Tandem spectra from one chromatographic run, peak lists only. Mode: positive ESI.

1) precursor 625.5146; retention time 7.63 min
195.037[10] 285.172[6] 310.999[4] 329.008[9] 371.053[73] 429.373[13] 483.388[8] 565.087[7] 615.494[100]

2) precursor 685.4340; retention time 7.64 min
339.291[5] 439.203[8] 495.265[31] 551.328[23] 553.335[5] 601.510[11] 601.533[5] 607.389[31] 609.398[6] 650.577[5] 663.452[100] 665.462[53] 665.512[40] 680.482[8] 685.433[81]

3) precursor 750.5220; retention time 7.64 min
184.073[24] 495.264[4] 551.327[6] 607.402[5] 663.454[18] 665.460[7] 665.510[9] 685.436[31] 748.620[100] 750.521[8]

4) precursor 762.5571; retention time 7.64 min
184.074[100] 495.269[4] 601.523[5] 607.387[6] 663.454[16] 665.465[6] 665.513[6] 685.435[20] 748.620[84] 750.527[8] 750.578[5] 750.626[15] 760.187[5]

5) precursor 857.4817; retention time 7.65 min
184.075[15] 195.036[14] 622.617[6] 640.625[14] 759.534[6] 762.599[12] 799.663[44] 802.559[9] 802.633[100] 857.485[19]

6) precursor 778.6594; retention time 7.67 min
579.538[5] 617.183[18] 641.512[100] 677.574[6] 778.653[29]

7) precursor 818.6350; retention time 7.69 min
184.073[15] 389.306[12] 392.294[5] 639.573[6] 760.585[12] 780.584[58] 818.643[100]

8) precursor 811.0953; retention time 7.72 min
184.074[43] 616.175[9] 617.181[39] 626.584[60] 627.588[22] 668.604[10] 750.579[100] 751.581[30] 787.668[4] 804.593[23] 809.571[8]

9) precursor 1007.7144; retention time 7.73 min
184.073[17] 790.631[8] 813.686[28] 848.652[37] 866.666[100] 1007.719[7]

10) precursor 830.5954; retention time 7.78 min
184.073[18] 385.274[5] 787.556[6] 791.637[98] 830.595[100]

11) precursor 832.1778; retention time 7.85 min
184.074[13] 656.169[4] 824.656[100] 832.188[26]

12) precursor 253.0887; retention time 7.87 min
59.064[41] 116.969[39] 195.036[100] 253.089[5]

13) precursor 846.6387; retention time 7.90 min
184.073[5] 663.570[4] 766.656[15] 787.563[17] 788.610[4] 842.663[58] 846.636[100]

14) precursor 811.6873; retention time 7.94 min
184.073[38] 185.075[6] 217.018[50] 264.268[7] 617.182[10] 617.512[100] 631.619[8] 643.601[9] 766.659[5] 782.585[8] 784.587[31] 792.660[71] 793.673[19]

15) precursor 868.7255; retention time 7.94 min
184.073[20] 217.018[13] 617.177[6] 617.513[37] 792.663[5] 793.675[7] 810.604[10] 811.536[9] 811.605[100]

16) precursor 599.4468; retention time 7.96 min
231.099[13] 236.237[5] 252.269[5] 264.269[71] 282.284[9] 313.276[6] 341.292[8] 369.351[33] 551.501[27] 553.507[44] 558.561[14] 576.573[100] 594.497[6] 594.582[10] 599.444[81]

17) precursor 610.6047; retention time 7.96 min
231.099[22] 264.270[41] 282.276[6] 313.273[5] 340.279[6] 341.301[8] 369.358[18] 551.499[24] 553.494[5] 553.514[21] 553.544[7] 558.558[9] 576.497[8] 576.570[92] 594.506[11] 594.580[15] 599.381[5] 599.443[100] 599.491[12]

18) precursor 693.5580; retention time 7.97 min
264.269[1] 295.194[1] 321.210[6] 339.221[3] 377.237[2] 602.589[3] 618.514[20] 620.522[14] 633.477[14] 682.599[1] 693.556[100]

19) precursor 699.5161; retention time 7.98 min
321.210[5] 339.222[6] 617.510[23] 618.517[10] 620.524[6] 633.477[12] 693.484[7] 693.560[100]

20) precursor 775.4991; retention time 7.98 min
184.073[20] 617.515[10] 617.588[30] 693.560[15] 699.499[5] 715.474[9] 758.574[100] 775.496[6]

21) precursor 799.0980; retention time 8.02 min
217.018[49] 411.047[100] 587.056[10] 605.075[37] 643.528[15] 653.568[12] 671.565[5] 688.203[6] 688.593[10] 780.670[9] 781.088[6] 799.101[20]

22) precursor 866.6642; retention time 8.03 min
184.074[12] 640.601[18] 764.592[34] 823.669[100] 866.665[90]

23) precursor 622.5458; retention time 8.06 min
339.289[7] 340.294[8] 603.535[100] 604.536[15] 622.547[21]

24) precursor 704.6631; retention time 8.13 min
59.063[7] 262.254[21] 264.270[30] 280.265[5] 282.281[7] 600.614[8] 610.592[8] 618.521[25] 618.614[75] 628.537[21] 628.601[100] 704.669[25]

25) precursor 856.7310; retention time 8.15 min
662.605[9] 780.674[7] 822.670[100] 856.734[42]

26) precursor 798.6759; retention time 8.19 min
184.074[4] 217.019[9] 264.270[18] 411.049[16] 587.055[6] 593.588[96] 600.607[11] 605.080[5] 618.622[35] 629.554[5] 636.636[7] 657.622[14] 664.605[6] 734.601[100] 739.566[11] 780.667[89]

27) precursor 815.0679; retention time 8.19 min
184.074[20] 427.013[27] 445.023[29] 593.587[5] 603.031[100] 618.620[8] 621.041[98] 734.599[6] 780.675[19] 797.061[75] 798.558[4] 798.636[30] 815.071[53]

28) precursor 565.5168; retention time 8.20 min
195.036[23] 310.996[5] 329.008[11] 371.055[86] 565.518[100]

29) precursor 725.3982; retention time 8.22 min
217.018[14] 351.362[5] 357.205[5] 411.046[17] 448.992[4] 565.518[25] 587.051[4] 605.065[5] 605.318[7] 605.510[83] 621.034[4] 665.000[10] 725.396[100]

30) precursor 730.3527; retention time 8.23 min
351.360[5] 357.202[5] 411.046[4] 565.519[8] 605.512[23] 621.030[5] 665.006[14] 725.398[100] 725.549[46] 730.352[52]

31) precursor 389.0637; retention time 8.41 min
116.969[14] 195.037[100] 371.055[29] 389.065[8]

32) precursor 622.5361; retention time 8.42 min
252.268[4] 264.270[45] 282.280[6] 314.278[4] 342.310[4] 581.543[86] 586.592[10] 604.602[95] 622.537[100]

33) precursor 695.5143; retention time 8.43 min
295.196[6] 313.205[4] 323.227[10] 341.237[8] 580.542[11] 604.605[6] 622.540[7] 635.497[58] 637.635[9] 655.641[35] 695.515[100]

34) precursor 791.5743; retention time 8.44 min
184.075[20] 195.037[20] 645.617[8] 681.605[6] 786.602[100] 791.578[5]

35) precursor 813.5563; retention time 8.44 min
184.074[15] 195.036[8] 217.019[69] 619.527[81] 645.619[4] 672.638[4] 681.605[4] 786.602[60] 791.581[8] 791.639[13] 795.695[3] 813.557[100]

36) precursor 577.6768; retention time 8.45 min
195.037[85] 237.084[100] 431.116[5]

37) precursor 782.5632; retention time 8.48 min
184.075[40] 616.178[10] 670.611[63] 676.624[7] 698.491[4] 758.568[90] 782.569[100]

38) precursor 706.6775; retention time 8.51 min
59.064[6] 319.228[9] 369.352[44] 645.544[64] 669.564[4] 687.568[100] 706.681[33]

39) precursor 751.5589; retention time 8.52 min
282.282[1] 319.229[1] 369.351[7] 370.354[1] 383.220[8] 409.338[1] 435.349[1] 621.533[3] 645.543[12] 646.537[1] 647.550[1] 669.555[2] 687.577[14] 706.486[2] 706.532[2] 706.577[13] 706.685[15] 751.563[100]

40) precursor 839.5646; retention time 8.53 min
217.019[21] 645.543[40] 751.564[8] 763.634[100]

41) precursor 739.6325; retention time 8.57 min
359.221[10] 727.565[100] 739.636[23]

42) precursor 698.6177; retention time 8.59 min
295.226[7] 330.207[8] 369.353[100] 638.160[6] 656.167[30] 663.575[9] 680.651[5]

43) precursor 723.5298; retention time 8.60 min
282.280[3] 283.283[2] 355.188[12] 369.353[13] 370.356[10] 624.630[1] 656.169[3] 663.087[2] 663.563[1] 688.578[1] 698.191[1] 698.497[2] 698.596[15] 705.603[1] 721.242[1] 723.532[100]

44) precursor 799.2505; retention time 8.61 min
217.018[56] 411.047[100] 587.054[17] 605.074[39] 723.530[20] 781.082[8] 799.249[8]

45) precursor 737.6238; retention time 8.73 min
59.064[9] 579.535[56] 658.611[10] 694.540[10] 694.683[13] 737.619[100]

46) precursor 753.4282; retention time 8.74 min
579.534[10] 737.617[100] 753.431[13]

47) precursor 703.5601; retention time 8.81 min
184.073[5] 335.220[6] 369.353[6] 579.535[6] 601.514[8] 647.557[88] 699.495[34] 699.641[7] 703.564[100]

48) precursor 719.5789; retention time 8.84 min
383.386[5] 609.571[27] 663.531[100] 665.664[23] 670.628[10] 678.505[7] 683.650[86] 719.582[41]

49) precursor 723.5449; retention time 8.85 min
323.227[17] 341.236[11] 379.253[3] 397.262[2] 609.574[4] 663.527[49] 665.661[3] 683.630[7] 683.671[6] 706.501[3] 719.577[11] 723.545[100]

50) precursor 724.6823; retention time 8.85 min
100.113[15] 323.227[43] 324.230[10] 341.237[64] 342.240[8] 379.252[10] 397.264[6] 609.572[5] 663.523[100] 664.527[48] 683.628[8] 706.501[4] 719.581[11] 724.679[28]

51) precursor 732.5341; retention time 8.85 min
323.226[11] 324.230[6] 341.236[27] 342.241[14] 647.557[43] 663.529[29] 664.529[41] 723.546[55] 724.546[100] 724.680[11] 732.535[36]

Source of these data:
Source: Mus musculus
This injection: treatment: control diet (maternal); material: plasma; method: QTOF positive mode; time: 10.5 months of age
Data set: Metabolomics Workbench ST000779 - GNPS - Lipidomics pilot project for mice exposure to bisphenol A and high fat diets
